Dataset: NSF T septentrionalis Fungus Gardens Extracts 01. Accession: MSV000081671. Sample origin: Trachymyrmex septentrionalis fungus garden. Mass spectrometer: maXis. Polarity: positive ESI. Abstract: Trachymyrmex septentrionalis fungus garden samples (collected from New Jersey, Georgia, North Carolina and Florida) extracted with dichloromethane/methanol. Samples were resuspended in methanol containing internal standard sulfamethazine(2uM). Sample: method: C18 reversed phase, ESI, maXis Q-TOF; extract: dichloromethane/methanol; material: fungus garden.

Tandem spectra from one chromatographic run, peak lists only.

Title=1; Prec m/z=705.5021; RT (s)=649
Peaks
195.0059 / 9,
238.0159 / 8,
275.1996 / 8,
299.2616 / 36,
313.2719 / 14,
327.0779 / 16,
453.2198 / 48,
454.2253 / 8,
535.4708 / 28,
548.5822 / 10,
551.3235 / 10,
551.5093 / 28,
552.5014 / 26,
565.3421 / 62,
566.3456 / 16,
577.3411 / 12,
578.3492 / 18,
579.3594 / 53,
580.3755 / 20,
589.5259 / 10,
593.3654 / 10,
594.3878 / 16,
646.3751 / 14,
647.3809 / 12,
691.4860 / 100,
692.5001 / 27,
703.5263 / 10,
705.4930 / 41

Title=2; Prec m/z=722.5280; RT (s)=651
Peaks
278.1386 / 13,
299.2563 / 25,
313.2705 / 15,
327.2935 / 17,
384.1624 / 8,
436.2687 / 9,
437.2596 / 8,
453.2194 / 21,
496.2914 / 28,
497.2852 / 13,
535.4762 / 40,
536.4744 / 8,
537.4883 / 21,
548.3856 / 8,
549.4868 / 27,
550.5104 / 34,
551.5037 / 7,
579.3575 / 44,
580.3594 / 28,
608.4161 / 65,
609.4186 / 18,
610.4161 / 16,
703.4863 / 9,
705.5006 / 65,
706.5006 / 29,
719.5811 / 45,
720.5393 / 100,
722.5355 / 20

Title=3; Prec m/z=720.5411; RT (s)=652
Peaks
195.0017 / 62,
196.0031 / 15,
281.2534 / 8,
299.2605 / 16,
307.1329 / 7,
313.2755 / 15,
314.2739 / 8,
390.2716 / 10,
403.2047 / 8,
436.2734 / 16,
453.2206 / 22,
496.2913 / 19,
523.4738 / 28,
524.4757 / 16,
535.4711 / 12,
548.3972 / 20,
549.4888 / 16,
550.5035 / 37,
551.5179 / 8,
577.5547 / 7,
579.3610 / 61,
580.3655 / 8,
608.4144 / 49,
609.4202 / 12,
703.4894 / 11,
705.4998 / 72,
706.5027 / 30,
720.5406 / 100

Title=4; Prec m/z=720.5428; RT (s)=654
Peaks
193.0903 / 5,
195.0047 / 28,
260.1277 / 6,
300.2668 / 5,
313.2668 / 6,
324.1458 / 9,
327.0730 / 5,
384.1665 / 5,
390.2666 / 5,
436.2663 / 15,
453.2177 / 6,
496.2941 / 13,
497.2975 / 6,
524.4714 / 10,
548.3887 / 19,
549.4016 / 9,
549.4913 / 13,
550.4890 / 8,
551.5226 / 5,
579.3557 / 40,
608.4178 / 60,
609.4158 / 34,
610.4176 / 7,
660.5168 / 8,
705.5005 / 36,
706.5019 / 17,
707.5181 / 7,
720.5397 / 100

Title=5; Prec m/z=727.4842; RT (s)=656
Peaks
174.9583 / 2,
177.1631 / 4,
178.1331 / 3,
195.0051 / 28,
299.2608 / 10,
301.2643 / 2,
313.2722 / 3,
326.2317 / 3,
328.0768 / 2,
419.2229 / 6,
454.2203 / 4,
513.3235 / 2,
535.4772 / 8,
536.4755 / 3,
537.4821 / 19,
538.5041 / 6,
539.5000 / 2,
565.3387 / 3,
580.3658 / 7,
581.3583 / 4,
592.3622 / 3,
669.4120 / 4,
706.5090 / 3,
707.4988 / 9,
724.5204 / 4,
725.4616 / 10,
725.5858 / 3,
727.4792 / 100

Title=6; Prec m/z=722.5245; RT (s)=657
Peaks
195.0032 / 7,
216.1263 / 7,
283.2655 / 7,
299.2571 / 15,
306.1314 / 8,
327.0771 / 11,
327.2940 / 8,
453.2192 / 6,
467.2337 / 5,
496.2954 / 11,
535.4745 / 12,
536.4772 / 10,
537.4815 / 9,
549.4899 / 26,
550.4824 / 6,
550.5186 / 8,
565.3466 / 9,
577.3498 / 5,
579.3621 / 57,
580.3685 / 21,
608.4147 / 20,
703.4871 / 12,
704.4883 / 9,
705.5020 / 100,
706.5059 / 60,
707.5081 / 10,
720.5388 / 23,
720.5905 / 8

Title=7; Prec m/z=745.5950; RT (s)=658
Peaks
195.0037 / 33,
195.0640 / 4,
196.0062 / 6,
247.2077 / 3,
265.2526 / 3,
299.2629 / 5,
300.2691 / 7,
309.2751 / 4,
313.2735 / 4,
327.2893 / 3,
353.2825 / 3,
419.2108 / 11,
431.2101 / 3,
433.2264 / 4,
447.2540 / 6,
515.3305 / 3,
549.4824 / 20,
550.4962 / 3,
551.5024 / 4,
571.4647 / 5,
572.4925 / 5,
573.5040 / 7,
575.5142 / 6,
579.3658 / 3,
589.4830 / 4,
691.3950 / 3,
743.4884 / 10,
745.5946 / 100

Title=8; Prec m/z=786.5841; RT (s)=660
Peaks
184.0761 / 3,
210.1557 / 2,
247.1393 / 2,
247.1641 / 2,
281.1089 / 4,
290.1415 / 2,
293.2589 / 3,
296.2063 / 2,
305.2120 / 5,
307.2708 / 3,
309.2807 / 3,
378.1721 / 3,
414.2381 / 2,
477.3033 / 2,
496.9848 / 2,
501.2483 / 2,
535.4818 / 2,
613.5218 / 2,
673.4374 / 2,
674.4507 / 3,
674.4976 / 2,
717.4603 / 3,
727.4847 / 5,
783.5692 / 5,
784.2058 / 2,
784.5661 / 18,
785.0014 / 2,
786.5845 / 100

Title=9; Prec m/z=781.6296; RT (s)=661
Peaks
167.9912 / 8,
218.1543 / 8,
219.1727 / 11,
225.0950 / 8,
244.1340 / 42,
246.1447 / 24,
272.1283 / 8,
290.1387 / 39,
293.1649 / 10,
307.2526 / 10,
316.1151 / 38,
318.1348 / 22,
322.2083 / 10,
334.1244 / 25,
336.1466 / 100,
337.1466 / 33,
374.2175 / 12,
390.1974 / 10,
392.2056 / 15,
409.2829 / 8,
494.4063 / 10,
521.3769 / 9,
535.4703 / 8,
618.4949 / 10,
673.4485 / 11,
728.5202 / 9,
735.5963 / 8,
778.5286 / 12

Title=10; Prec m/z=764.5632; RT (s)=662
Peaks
195.0622 / 3,
198.9729 / 5,
215.0942 / 3,
268.2688 / 3,
287.0105 / 4,
294.1360 / 3,
300.0702 / 3,
305.0932 / 4,
306.0982 / 5,
336.1453 / 5,
368.2060 / 4,
453.2174 / 7,
466.2984 / 3,
508.3213 / 5,
509.3250 / 4,
522.3354 / 6,
526.3541 / 4,
535.4642 / 4,
575.5092 / 6,
576.5063 / 3,
579.3580 / 24,
641.4265 / 3,
705.4983 / 19,
705.5804 / 3,
706.4979 / 19,
762.5294 / 3,
762.5746 / 4,
764.5628 / 100

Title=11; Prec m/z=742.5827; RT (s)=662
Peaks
170.0850 / 7,
188.0910 / 8,
195.0028 / 100,
198.9736 / 5,
216.9903 / 5,
233.2243 / 5,
299.2580 / 9,
309.2756 / 6,
313.1533 / 6,
314.2789 / 9,
327.2966 / 6,
343.0187 / 5,
365.2581 / 5,
401.2072 / 8,
419.2178 / 8,
431.2322 / 4,
433.2303 / 11,
447.2454 / 5,
549.4869 / 22,
550.4874 / 17,
551.5045 / 8,
571.4755 / 9,
572.5133 / 6,
739.4517 / 7,
739.4984 / 5,
739.5579 / 5,
740.4857 / 8,
740.5909 / 5

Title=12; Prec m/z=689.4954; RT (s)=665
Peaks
189.1089 / 3,
213.0564 / 4,
219.2022 / 4,
256.9572 / 3,
260.0868 / 4,
277.1384 / 3,
299.2585 / 12,
312.2588 / 3,
439.1939 / 3,
453.2179 / 6,
453.3287 / 4,
465.2442 / 12,
521.3051 / 4,
523.4736 / 15,
524.4689 / 4,
531.4331 / 4,
535.4724 / 18,
545.4458 / 11,
546.4559 / 7,
551.5051 / 8,
552.5310 / 4,
565.3431 / 7,
577.3695 / 25,
578.3763 / 8,
579.3883 / 9,
687.4657 / 5,
687.6467 / 3,
689.4921 / 100

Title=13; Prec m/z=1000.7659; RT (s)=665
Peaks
177.1657 / 4,
211.1855 / 3,
239.0862 / 2,
263.2326 / 4,
284.1867 / 2,
289.2560 / 3,
291.2611 / 2,
299.0593 / 2,
307.2623 / 100,
308.2664 / 19,
309.2713 / 4,
335.2906 / 2,
344.1903 / 2,
351.2997 / 3,
352.3007 / 3,
470.0841 / 2,
497.2899 / 2,
503.0879 / 2,
553.9981 / 2,
565.7296 / 2,
757.5045 / 3,
767.5285 / 2

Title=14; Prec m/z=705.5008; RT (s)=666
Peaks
185.9919 / 6,
201.9885 / 4,
251.0553 / 4,
289.2809 / 4,
299.0627 / 7,
307.1867 / 5,
327.0820 / 27,
328.0777 / 6,
357.0776 / 4,
440.2140 / 4,
453.2196 / 100,
454.2253 / 23,
466.2299 / 5,
552.5021 / 6,
564.9846 / 4,
565.3447 / 11,
565.3972 / 5,
579.2396 / 4,
579.3586 / 96,
580.3645 / 36,
580.4279 / 4,
581.3596 / 15,
642.9639 / 4,
685.4673 / 4,
691.4818 / 7,
703.3821 / 5,
703.4882 / 9,
705.5052 / 90

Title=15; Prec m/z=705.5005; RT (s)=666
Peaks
177.1243 / 4,
192.1379 / 4,
251.0518 / 7,
299.2495 / 4,
300.0651 / 4,
327.0811 / 20,
328.0818 / 6,
355.0728 / 3,
401.2061 / 6,
453.2214 / 57,
454.2250 / 16,
455.2206 / 4,
537.4922 / 3,
559.2900 / 5,
565.3368 / 15,
566.3624 / 5,
577.3471 / 5,
579.3590 / 100,
580.3625 / 41,
581.3714 / 11,
593.3762 / 5,
607.3861 / 4,
652.2747 / 4,
685.4319 / 8,
691.4886 / 5,
703.5009 / 6,
703.5567 / 3,
705.5052 / 66

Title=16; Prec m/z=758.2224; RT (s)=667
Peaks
221.0867 / 8,
223.0880 / 5,
225.0443 / 19,
239.0963 / 8,
240.0993 / 8,
267.9976 / 5,
281.0504 / 42,
282.0462 / 5,
285.0062 / 7,
299.0622 / 100,
300.0607 / 29,
301.0578 / 9,
341.0213 / 27,
344.9771 / 12,
355.0754 / 28,
356.0730 / 14,
357.0633 / 9,
359.0289 / 61,
360.0292 / 21,
361.0282 / 5,
415.0350 / 41,
416.0364 / 19,
417.0363 / 5,
429.0905 / 15,
430.0920 / 13,
431.2191 / 5,
475.0031 / 5,
503.1082 / 7

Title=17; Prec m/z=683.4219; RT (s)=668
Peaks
257.2316 / 24,
327.0784 / 52,
353.0969 / 40,
384.3299 / 65,
385.3350 / 23,
394.2100 / 21,
401.2063 / 27,
431.1334 / 36,
432.1319 / 25,
453.2179 / 27,
454.2425 / 28,
479.2325 / 93,
480.2357 / 24,
523.4994 / 31,
545.4504 / 51,
557.2756 / 100,
558.2742 / 55,
579.3575 / 41,
580.3636 / 21,
595.3737 / 24,
605.3688 / 93,
636.4554 / 34,
637.4642 / 26,
643.4353 / 23,
679.6896 / 21,
680.4964 / 29,
681.5180 / 33,
683.4272 / 63

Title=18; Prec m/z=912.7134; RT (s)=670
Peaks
307.2635 / 100,
308.2675 / 28,
309.2684 / 2,
351.2933 / 4,
579.2639 / 3,
639.2789 / 3,
912.7183 / 3

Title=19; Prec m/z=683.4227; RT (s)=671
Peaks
203.1749 / 11,
215.0457 / 10,
308.2990 / 9,
327.0783 / 63,
328.0802 / 19,
353.0941 / 52,
354.1066 / 30,
384.3223 / 13,
396.3192 / 11,
431.1444 / 41,
453.2173 / 97,
454.2245 / 26,
455.2204 / 11,
479.2392 / 100,
480.2447 / 28,
517.4299 / 10,
523.4647 / 45,
531.4410 / 18,
545.4586 / 22,
557.2803 / 62,
558.2802 / 26,
579.3622 / 80,
580.3705 / 43,
605.3766 / 89,
606.3694 / 18,
643.4290 / 12,
680.4952 / 12,
683.4214 / 78

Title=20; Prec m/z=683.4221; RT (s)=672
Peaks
327.0786 / 33,
333.1514 / 10,
345.2903 / 8,
350.2264 / 9,
353.0904 / 36,
354.0965 / 11,
431.1407 / 18,
453.2188 / 91,
454.2234 / 40,
479.2325 / 100,
480.2435 / 34,
523.4733 / 32,
545.4526 / 15,
557.2834 / 32,
558.2825 / 33,
563.4647 / 15,
579.3608 / 72,
580.3549 / 29,
581.3605 / 12,
605.3760 / 39,
606.3749 / 34,
607.3864 / 13,
643.4305 / 12,
649.4841 / 9,
667.4548 / 9,
680.4926 / 9,
680.5458 / 9,
683.4230 / 81

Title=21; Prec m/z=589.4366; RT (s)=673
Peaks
197.0893 / 29,
224.1556 / 11,
225.2200 / 8,
231.0959 / 13,
263.0911 / 12,
281.2018 / 13,
283.2639 / 42,
284.2746 / 21,
299.2538 / 11,
309.1237 / 9,
309.3242 / 9,
310.1227 / 9,
310.3076 / 10,
327.1581 / 11,
344.2970 / 9,
364.2540 / 13,
391.2129 / 14,
447.2643 / 8,
449.2831 / 67,
450.2781 / 33,
451.3210 / 14,
472.2344 / 15,
481.4492 / 8,
487.4414 / 10,
529.4943 / 16,
587.4648 / 10,
587.5400 / 18,
589.4387 / 100

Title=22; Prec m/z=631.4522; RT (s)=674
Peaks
209.0433 / 17,
232.0866 / 17,
269.1930 / 14,
310.3104 / 13,
336.1451 / 14,
355.0695 / 10,
357.0828 / 22,
383.1428 / 14,
384.3508 / 20,
427.2249 / 10,
439.0995 / 13,
465.4152 / 9,
510.2834 / 7,
531.4144 / 11,
563.4659 / 100,
564.4594 / 51,
565.4673 / 13,
568.9379 / 19,
569.4873 / 10,
574.5921 / 12,
579.3519 / 9,
589.4295 / 15,
600.2946 / 10,
612.4092 / 7,
614.4936 / 9,
629.4222 / 11,
629.4688 / 11,
629.5098 / 15

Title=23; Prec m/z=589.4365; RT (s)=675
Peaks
217.1582 / 16,
239.1787 / 6,
255.1944 / 23,
283.2527 / 16,
302.0583 / 13,
305.2451 / 18,
345.1262 / 5,
347.2997 / 6,
370.2750 / 15,
373.1796 / 12,
424.3160 / 5,
438.4089 / 9,
449.2810 / 23,
450.2813 / 20,
463.2936 / 17,
489.4311 / 15,
503.4308 / 11,
523.4688 / 12,
582.6496 / 8,
589.4319 / 100

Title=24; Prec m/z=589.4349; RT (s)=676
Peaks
208.0992 / 14,
210.1506 / 16,
213.9970 / 9,
232.0781 / 14,
283.2640 / 9,
309.1221 / 21,
310.1244 / 17,
411.1973 / 9,
422.3799 / 13,
424.3192 / 17,
435.2552 / 15,
449.2754 / 58,
450.2748 / 15,
472.4941 / 10,
535.4703 / 12,
556.4752 / 14,
569.4539 / 9,
587.4134 / 12,
587.4553 / 8,
587.4935 / 11,
587.5366 / 12,
589.4344 / 100

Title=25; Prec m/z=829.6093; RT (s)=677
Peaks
221.1811 / 1,
243.0673 / 2,
285.0146 / 2,
296.1742 / 1,
307.2590 / 7,
308.2750 / 4,
309.1264 / 1,
352.2960 / 1,
357.3517 / 1,
359.2025 / 2,
423.1907 / 1,
453.2266 / 4,
454.2157 / 2,
476.4308 / 1,
538.4841 / 1,
579.3715 / 4,
580.3780 / 2,
658.4635 / 1,
679.3063 / 1,
705.4912 / 10,
706.5103 / 7,
707.4673 / 1,
707.5166 / 4,
771.5954 / 1,
825.9678 / 1,
826.4407 / 1,
827.6118 / 1,
829.6146 / 100

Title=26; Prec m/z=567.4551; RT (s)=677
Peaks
175.0127 / 44,
219.1090 / 10,
231.0768 / 100,
237.2002 / 10,
281.2112 / 13,
282.2764 / 6,
299.0620 / 6,
315.1692 / 9,
359.2974 / 4,
401.2276 / 10,
514.5024 / 10,
517.5043 / 7,
524.4131 / 13,
526.4675 / 8,
549.3761 / 9,
563.2933 / 5,
564.5524 / 8,
565.4446 / 12,
565.5547 / 9,
565.7215 / 5

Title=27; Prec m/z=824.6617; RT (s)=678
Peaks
227.1986 / 2,
257.2270 / 2,
307.2635 / 100,
308.2657 / 21,
333.2793 / 3,
335.2935 / 2,
351.2872 / 2,
579.3604 / 5,
705.4963 / 14,
706.5078 / 5,
707.5054 / 3,
765.4709 / 3,
767.3857 / 2,
822.0250 / 3,
824.6614 / 2

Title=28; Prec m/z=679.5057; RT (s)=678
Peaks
208.0845 / 7,
235.1132 / 7,
239.1012 / 8,
265.1227 / 8,
282.2793 / 10,
283.1112 / 10,
297.1328 / 7,
303.3095 / 7,
309.2724 / 10,
315.1370 / 9,
327.1571 / 8,
328.1484 / 8,
370.2347 / 8,
373.2366 / 9,
400.2448 / 8,
436.2852 / 9,
491.3657 / 9,
495.2620 / 15,
523.4714 / 100,
524.4709 / 20,
525.4637 / 10,
551.3301 / 18,
551.3730 / 9,
552.3190 / 10,
563.4612 / 7,
607.3963 / 13,
636.4247 / 10,
677.6007 / 9

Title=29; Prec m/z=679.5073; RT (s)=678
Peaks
182.0933 / 8,
215.0514 / 11,
215.1071 / 14,
226.2285 / 10,
231.0790 / 11,
239.1030 / 11,
253.1204 / 10,
287.1071 / 12,
291.1385 / 14,
325.1582 / 8,
346.1764 / 8,
376.3208 / 10,
439.1902 / 11,
453.2122 / 9,
495.2643 / 63,
496.2720 / 10,
523.4724 / 94,
524.4727 / 23,
525.4869 / 9,
535.4628 / 13,
551.3260 / 100,
552.3346 / 35,
579.3757 / 9,
607.3898 / 51,
608.3954 / 40,
618.4872 / 9,
664.4528 / 9,
677.1250 / 9

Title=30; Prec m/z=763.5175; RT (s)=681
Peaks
246.1447 / 3,
307.2654 / 4,
327.0760 / 5,
328.0706 / 4,
360.3212 / 3,
383.1385 / 3,
451.4537 / 3,
453.2288 / 8,
454.2264 / 8,
524.3539 / 4,
551.3254 / 3,
553.3206 / 3,
565.3463 / 5,
579.3617 / 52,
579.7092 / 4,
580.3616 / 17,
594.3871 / 3,
607.2670 / 3,
607.3975 / 11,
635.3505 / 3,
663.4736 / 6,
664.3149 / 3,
704.4367 / 3,
705.5036 / 100,
706.5060 / 34,
707.4944 / 13,
760.5546 / 3,
761.5807 / 4

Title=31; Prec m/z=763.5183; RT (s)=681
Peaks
195.0036 / 5,
206.1426 / 3,
233.1691 / 3,
327.0734 / 5,
327.3222 / 3,
453.2219 / 22,
468.3085 / 4,
495.2698 / 3,
496.2558 / 4,
497.2708 / 4,
564.4135 / 3,
579.3591 / 46,
580.3588 / 13,
607.3901 / 7,
608.3964 / 3,
648.2774 / 3,
663.4679 / 3,
664.3218 / 15,
665.3336 / 5,
666.3284 / 9,
696.3100 / 5,
703.4747 / 3,
705.4984 / 100,
706.5023 / 55,
708.5007 / 3,
759.5641 / 5,
761.5874 / 3,
763.5281 / 5

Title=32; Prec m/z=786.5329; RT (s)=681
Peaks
184.0741 / 3,
298.1958 / 3,
368.1706 / 4,
495.2611 / 37,
496.2759 / 17,
512.4728 / 3,
548.0381 / 3,
551.3301 / 100,
552.3297 / 31,
552.4308 / 3,
553.3294 / 19,
554.3400 / 6,
559.4681 / 3,
603.3530 / 3,
607.3893 / 84,
608.3954 / 32,
609.3960 / 10,
663.4516 / 20,
664.4651 / 11,
665.4650 / 3,
703.5056 / 3,
705.5062 / 6,
706.5266 / 4,
727.4815 / 12,
768.5433 / 3,
783.4938 / 3,
784.1996 / 10,
784.5273 / 4

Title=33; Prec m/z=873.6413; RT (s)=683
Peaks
180.1107 / 2,
205.1360 / 2,
207.1773 / 2,
208.1056 / 2,
210.1219 / 2,
211.0832 / 3,
212.1018 / 2,
212.1357 / 3,
213.1073 / 2,
217.1054 / 5,
259.1584 / 2,
288.2337 / 3,
305.2441 / 5,
307.2646 / 2,
309.2752 / 6,
310.2793 / 2,
313.2024 / 3,
573.5037 / 2,
592.2718 / 5,
593.2812 / 9,
594.2806 / 3,
716.8986 / 2,
745.4266 / 2,
781.3669 / 3,
855.6000 / 2,
871.5526 / 5,
871.6205 / 3,
873.6389 / 100

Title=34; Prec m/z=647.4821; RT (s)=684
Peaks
173.1381 / 13,
183.0862 / 11,
187.0744 / 78,
195.0809 / 17,
199.0738 / 33,
199.1098 / 15,
201.1638 / 17,
208.0863 / 11,
209.0965 / 18,
211.0783 / 19,
224.0853 / 14,
225.0897 / 100,
227.1076 / 31,
239.1077 / 52,
240.1049 / 20,
251.1081 / 39,
252.1143 / 27,
265.1204 / 19,
266.1384 / 15,
271.2432 / 17,
304.1580 / 11,
340.3067 / 12,
375.2230 / 13,
442.2868 / 13,
512.3536 / 12,
644.5555 / 15,
645.5496 / 19,
647.4745 / 21

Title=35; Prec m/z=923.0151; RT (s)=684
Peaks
215.1233 / 5,
217.1050 / 47,
227.1962 / 6,
261.1671 / 5,
278.1084 / 9,
284.2660 / 5,
299.1729 / 5,
335.2119 / 5,
400.1492 / 5,
423.3505 / 5,
445.1236 / 5,
492.8481 / 6,
493.2892 / 6,
545.3498 / 6,
546.9296 / 8,
580.2598 / 6,
640.3017 / 7,
722.4562 / 6,
754.4617 / 5,
789.9910 / 8,
812.5741 / 5,
887.5521 / 6,
894.6157 / 6,
918.6510 / 5,
918.7040 / 6,
919.6029 / 6,
920.6621 / 8,
923.0143 / 100

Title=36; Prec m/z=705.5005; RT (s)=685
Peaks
251.0450 / 5,
299.2648 / 3,
327.0796 / 17,
377.1866 / 2,
453.2165 / 56,
454.2227 / 17,
495.2685 / 2,
551.3367 / 4,
579.3586 / 100,
580.3635 / 32,
581.3618 / 6,
703.4922 / 3,
705.4998 / 77

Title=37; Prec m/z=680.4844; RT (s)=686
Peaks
219.1819 / 4,
314.2787 / 5,
341.2521 / 5,
397.1489 / 10,
439.2094 / 5,
481.3311 / 5,
495.2680 / 89,
496.2683 / 32,
498.2703 / 5,
523.4773 / 57,
524.4763 / 17,
525.5021 / 4,
537.3145 / 7,
538.3228 / 4,
539.3176 / 4,
551.3272 / 100,
552.3336 / 41,
553.3300 / 12,
563.4683 / 4,
607.3908 / 65,
608.3917 / 38,
609.3859 / 4,
663.4527 / 12,
664.4531 / 12,
677.4037 / 8,
677.4589 / 4,
678.4752 / 12,
678.7061 / 4

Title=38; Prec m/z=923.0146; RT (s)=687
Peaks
217.1036 / 67,
217.1622 / 6,
218.1056 / 7,
220.1809 / 5,
225.1989 / 4,
261.1270 / 7,
261.1496 / 4,
262.1624 / 4,
285.0140 / 5,
300.9694 / 4,
309.0511 / 5,
311.3060 / 4,
321.9244 / 5,
355.0681 / 9,
359.0463 / 5,
420.2332 / 5,
565.9792 / 5,
609.2589 / 4,
677.4970 / 4,
677.9504 / 5,
677.9858 / 5,
728.5021 / 5,
788.1594 / 6,
790.0159 / 4,
918.1665 / 5,
920.6504 / 4,
920.7534 / 5,
923.0166 / 100

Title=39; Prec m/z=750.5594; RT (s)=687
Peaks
191.1432 / 10,
198.9615 / 8,
217.1027 / 9,
270.1510 / 7,
302.2457 / 7,
319.1655 / 8,
329.1721 / 7,
363.2994 / 7,
367.1866 / 6,
448.2593 / 7,
453.2249 / 7,
455.3068 / 8,
561.4813 / 7,
562.4821 / 6,
565.3446 / 7,
579.3641 / 25,
580.3653 / 7,
582.3784 / 7,
584.3345 / 7,
636.4470 / 11,
652.0516 / 8,
698.5321 / 7,
705.5005 / 100,
706.5110 / 26,
707.5122 / 10,
708.0178 / 7,
732.6030 / 7,
748.5817 / 10

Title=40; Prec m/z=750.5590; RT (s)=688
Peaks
198.9835 / 14,
203.1489 / 9,
205.0875 / 10,
271.1019 / 13,
379.3343 / 11,
437.1988 / 16,
453.2106 / 15,
454.2487 / 9,
465.2935 / 9,
466.3709 / 9,
476.2606 / 13,
529.3760 / 10,
579.3575 / 47,
580.3600 / 11,
581.3605 / 9,
661.5176 / 11,
705.5043 / 100,
706.5060 / 46,
706.5552 / 14,
707.5150 / 16,
708.0436 / 12,
709.3737 / 11,
712.2355 / 9,
723.5244 / 11,
747.0680 / 9,
747.4697 / 9,
747.5170 / 13,
747.6240 / 10

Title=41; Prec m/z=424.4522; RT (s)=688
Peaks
341.9813 / 3,
368.3843 / 12,
422.2007 / 4,
422.4315 / 3,
424.4537 / 100

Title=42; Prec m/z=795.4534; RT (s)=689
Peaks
175.1555 / 10,
191.9523 / 9,
281.2668 / 6,
305.2425 / 6,
351.2596 / 7,
389.2665 / 11,
421.1454 / 8,
449.1975 / 6,
453.2320 / 8,
460.9998 / 9,
524.1770 / 6,
549.4824 / 6,
550.5251 / 6,
558.3006 / 7,
565.2241 / 6,
579.3688 / 9,
590.4840 / 8,
607.3900 / 7,
617.5548 / 6,
699.6171 / 8,
705.5007 / 6,
727.4691 / 26,
728.4930 / 21,
729.5251 / 7,
739.4966 / 7,
791.8052 / 6,
793.5831 / 6,
795.4504 / 100

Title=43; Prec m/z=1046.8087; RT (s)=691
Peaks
193.1927 / 2,
201.1713 / 3,
207.1462 / 2,
207.1707 / 3,
207.2294 / 2,
249.1247 / 2,
265.2669 / 3,
275.2873 / 2,
289.2553 / 3,
307.2630 / 58,
308.2640 / 17,
309.2789 / 100,
310.2834 / 9,
311.2875 / 4,
323.1166 / 2,
341.2364 / 3,
351.2911 / 5,
352.2906 / 3,
353.3020 / 5,
400.9803 / 2,
442.3456 / 2,
523.4605 / 2,
884.5006 / 2,
1044.7284 / 2,
1046.8137 / 15

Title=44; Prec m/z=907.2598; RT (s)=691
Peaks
205.1484 / 18,
221.0816 / 36,
225.0440 / 43,
226.0432 / 18,
239.0965 / 35,
240.0984 / 29,
255.2351 / 60,
281.0541 / 25,
283.2621 / 36,
299.0627 / 55,
309.2785 / 71,
355.0697 / 94,
356.0714 / 35,
357.0592 / 32,
359.0341 / 52,
361.0282 / 23,
370.1169 / 20,
371.1067 / 19,
390.1515 / 24,
415.0414 / 23,
416.0333 / 29,
429.0859 / 100,
430.1007 / 23,
447.1099 / 22,
727.4816 / 21,
738.4365 / 18,
904.6101 / 24,
905.6399 / 79

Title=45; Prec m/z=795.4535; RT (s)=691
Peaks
216.0886 / 5,
225.1394 / 5,
301.6835 / 5,
305.0909 / 5,
311.2949 / 9,
332.1573 / 4,
397.3712 / 6,
506.3432 / 5,
523.3914 / 5,
644.8192 / 6,
664.4450 / 5,
671.4626 / 4,
695.4128 / 4,
696.4244 / 4,
705.5450 / 4,
706.5075 / 5,
707.5090 / 7,
710.3446 / 5,
727.4846 / 32,
728.4877 / 13,
728.5220 / 10,
729.4958 / 9,
747.4706 / 5,
793.0441 / 6,
793.4992 / 6,
793.5461 / 5,
793.6089 / 12,
795.4526 / 100

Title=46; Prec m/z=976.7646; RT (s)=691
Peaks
219.2102 / 4,
238.1871 / 3,
259.1477 / 6,
263.2037 / 4,
275.2787 / 3,
281.0488 / 3,
281.2506 / 7,
282.2629 / 4,
283.0356 / 3,
283.2624 / 76,
283.7859 / 3,
284.2699 / 17,
289.2566 / 5,
307.2635 / 100,
308.2676 / 19,
309.2729 / 6,
310.2829 / 6,
315.0954 / 4,
351.2892 / 3,
371.3260 / 5,
372.3212 / 4,
373.0656 / 4,
393.3047 / 3,
804.6852 / 3,
907.7791 / 4,
917.6912 / 3,
973.6695 / 4,
976.7556 / 10

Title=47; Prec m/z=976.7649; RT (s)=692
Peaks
193.1644 / 4,
218.1089 / 3,
281.2470 / 5,
283.2622 / 100,
284.2675 / 20,
285.2663 / 5,
299.0575 / 5,
307.2628 / 83,
308.2660 / 13,
309.2818 / 4,
327.3032 / 4,
328.2883 / 3,
333.2857 / 4,
351.2937 / 6,
395.3128 / 5,
415.3537 / 3,
475.9940 / 3,
728.4614 / 4,
737.5748 / 3,
867.3405 / 3,
912.1207 / 3,
912.6632 / 4,
959.7739 / 3,
972.6924 / 3,
973.6295 / 3,
973.9453 / 3,
974.7093 / 3,
976.7607 / 16

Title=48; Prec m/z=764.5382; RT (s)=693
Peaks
217.0289 / 4,
245.1172 / 4,
280.0800 / 2,
297.1060 / 3,
297.2104 / 2,
299.1965 / 3,
377.1775 / 3,
406.2430 / 3,
420.2744 / 2,
453.2146 / 22,
454.2259 / 6,
455.2465 / 3,
579.3614 / 61,
579.5218 / 4,
580.3582 / 19,
581.3779 / 4,
593.3639 / 3,
606.4736 / 3,
635.5564 / 2,
649.4301 / 2,
705.5008 / 100,
706.5039 / 40,
707.5009 / 11,
708.5126 / 4,
727.4819 / 13,
728.4827 / 4,
762.2934 / 3,
762.5927 / 5

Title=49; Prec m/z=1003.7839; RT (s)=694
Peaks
268.9752 / 4,
289.2520 / 3,
299.0675 / 3,
300.0596 / 2,
307.2633 / 71,
308.2671 / 23,
309.2794 / 100,
310.2841 / 33,
311.2961 / 3,
351.2853 / 3,
353.3057 / 7,
354.3049 / 3,
355.0729 / 6,
356.0781 / 3,
357.0791 / 4,
358.0676 / 2,
359.0280 / 7,
360.0319 / 6,
371.0999 / 3,
372.1046 / 4,
373.0996 / 4,
429.0890 / 4,
430.0882 / 4,
431.0846 / 3,
431.1187 / 2,
441.3629 / 4,
447.1236 / 4,
1003.7843 / 8

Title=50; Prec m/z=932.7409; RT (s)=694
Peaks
189.1627 / 3,
226.1126 / 2,
233.1082 / 2,
271.2473 / 3,
281.2481 / 6,
283.2632 / 100,
284.2686 / 21,
289.2565 / 2,
307.2637 / 86,
308.2695 / 21,
309.2763 / 7,
310.2717 / 3,
327.0812 / 3,
348.1082 / 2,
353.2900 / 2,
359.2227 / 2,
367.2788 / 2,
395.3156 / 5,
654.4817 / 2,
670.5436 / 3,
677.4866 / 3,
866.0515 / 3,
930.7036 / 2,
932.7343 / 7

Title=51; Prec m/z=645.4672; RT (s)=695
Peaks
186.9472 / 5,
187.0744 / 8,
209.0967 / 6,
225.0866 / 8,
226.0954 / 6,
239.1034 / 5,
251.1437 / 12,
252.1398 / 6,
257.2309 / 5,
277.1536 / 7,
300.1589 / 6,
307.1691 / 8,
323.2905 / 6,
325.1976 / 5,
359.2001 / 5,
360.2091 / 4,
414.2540 / 4,
427.4062 / 5,
437.2615 / 7,
454.3862 / 7,
464.2747 / 5,
477.2324 / 7,
532.4521 / 5,
577.4822 / 100,
578.4821 / 42,
579.4890 / 7,
585.4854 / 5,
585.5190 / 5
